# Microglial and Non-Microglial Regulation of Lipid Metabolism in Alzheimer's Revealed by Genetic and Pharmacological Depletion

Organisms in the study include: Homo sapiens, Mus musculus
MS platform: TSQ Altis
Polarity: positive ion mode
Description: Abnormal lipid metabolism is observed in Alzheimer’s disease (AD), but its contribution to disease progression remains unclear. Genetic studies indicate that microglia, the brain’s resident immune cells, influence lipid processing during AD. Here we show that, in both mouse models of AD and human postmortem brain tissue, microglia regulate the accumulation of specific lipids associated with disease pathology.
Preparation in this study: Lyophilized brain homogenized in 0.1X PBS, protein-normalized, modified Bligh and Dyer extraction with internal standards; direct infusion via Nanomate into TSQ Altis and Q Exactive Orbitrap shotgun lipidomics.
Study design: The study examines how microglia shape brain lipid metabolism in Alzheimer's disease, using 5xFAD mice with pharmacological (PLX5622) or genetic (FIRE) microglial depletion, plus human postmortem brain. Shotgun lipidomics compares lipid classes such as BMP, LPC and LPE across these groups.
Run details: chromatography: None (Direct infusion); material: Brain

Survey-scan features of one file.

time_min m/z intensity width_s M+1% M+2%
0.04 536.7 2.7e5 3 - -
0.05 918.9 1.6e5 2 - -
0.06 858.0 2.1e5 4 - -
0.06 935.3 1.9e5 8 - -
0.06 929.1 1.0e5 4 - -
0.07 606.9 2.8e5 6 - -
0.07 611.1 2.3e5 6 - -
0.07 637.9 2.2e5 4 - -
0.07 646.6 1.7e5 5 - -
0.08 558.9 2.9e5 4 - -
0.08 865.0 1.6e5 4 - -
0.09 577.8 2.8e5 4 - -
0.09 540.0 2.0e5 10 - -
0.10 885.0 1.8e5 5 - -
0.10 988.0 1.4e5 7 - -
0.10 927.8 1.4e5 9 - -
0.11 514.5 2.9e5 4 - -
0.11 550.8 2.2e5 4 - -
0.11 987.0 1.2e5 5 - -
0.12 922.1 1.7e5 6 - -
0.12 717.8 1.7e5 4 - -
0.13 535.0 2.7e5 4 - -
0.13 589.8 2.1e5 6 - -
0.13 904.2 1.9e5 10 - -
0.13 910.8 1.5e5 4 - -
0.13 958.1 1.2e5 3 - -
0.13 955.1 1.1e5 7 - -
0.13 935.7 2.1e5 9 - -
0.15 639.6 2.8e5 16 - -
0.15 590.8 2.7e5 9 - -
0.15 883.2 2.1e5 3 - -
0.15 971.1 1.7e5 5 - -
0.15 998.0 1.3e5 7 - -
0.16 541.6 1.9e5 9 - -
0.16 988.3 1.6e5 7 - -
0.16 904.9 1.6e5 5 - -
0.16 925.1 1.4e5 4 - -
0.17 940.3 2.8e5 4 - -
0.17 637.7 1.8e5 4 - -
0.17 959.1 1.6e5 8 - -
0.17 677.9 1.4e5 6 - -
0.18 602.6 2.7e5 4 - -
0.18 865.0 2.3e5 7 - -
0.18 577.6 2.2e5 6 - -
0.18 649.9 2.2e5 4 - -
0.18 610.1 2.0e5 8 - -
0.18 829.0 2.0e5 3 - -
0.18 684.9 1.9e5 3 - -
0.18 986.3 1.8e5 15 - -
0.18 964.1 1.4e5 9 - -
0.18 951.9 1.3e5 6 - -
0.18 978.0 1.0e5 5 - -
0.18 901.8 2.4e5 4 - -
0.18 517.9 2.4e5 3 - -
0.18 614.8 2.4e5 8 - -
0.18 642.0 2.2e5 4 - -
0.18 968.1 1.2e5 5 - -
0.19 623.4 2.7e5 10 - -
0.19 619.4 2.5e5 12 - -
0.19 714.9 1.8e5 4 - -
0.20 638.4 2.8e5 9 - -
0.20 585.4 2.8e5 7 - -
0.20 626.2 2.5e5 10 - -
0.20 644.0 2.5e5 11 - -
0.20 672.0 1.4e5 3 - -
0.20 926.0 1.4e5 3 - -
0.21 620.6 2.6e5 7 - -
0.21 876.7 2.1e5 4 - -
0.21 666.0 2.0e5 5 - -
0.21 973.7 1.9e5 9 - -
0.21 983.1 1.5e5 2 60 -
0.21 994.8 1.4e5 3 - -
0.22 611.0 2.5e5 8 - -
0.22 612.7 2.4e5 7 - -
0.22 939.4 2.2e5 7 - -
0.23 588.5 2.2e5 21 - -
0.23 969.7 1.6e5 12 - -
0.23 586.7 2.5e5 6 - -
0.23 954.6 1.8e5 5 - -
0.23 972.0 1.5e5 4 - -
0.23 922.0 1.4e5 5 - -
0.24 623.9 2.7e5 6 - -
0.24 640.6 2.6e5 11 - -
0.24 661.8 2.5e5 6 - -
0.24 643.6 1.8e5 3 - -
0.25 529.5 2.9e5 4 - -
0.25 937.9 1.6e5 5 - -
0.25 996.2 1.5e5 7 - -
0.25 998.0 1.4e5 5 - -
0.26 636.9 2.6e5 14 - -
0.26 886.9 2.2e5 7 - -
0.26 948.6 2.0e5 15 - -
0.26 985.7 1.7e5 3 - -
0.27 557.2 2.9e5 4 - -
0.27 888.2 2.3e5 4 - -
0.27 593.6 2.3e5 10 - -
0.27 568.8 2.0e5 6 - -
0.27 919.2 1.8e5 4 - -
0.27 968.1 1.5e5 16 - -
0.28 595.0 2.8e5 4 - -
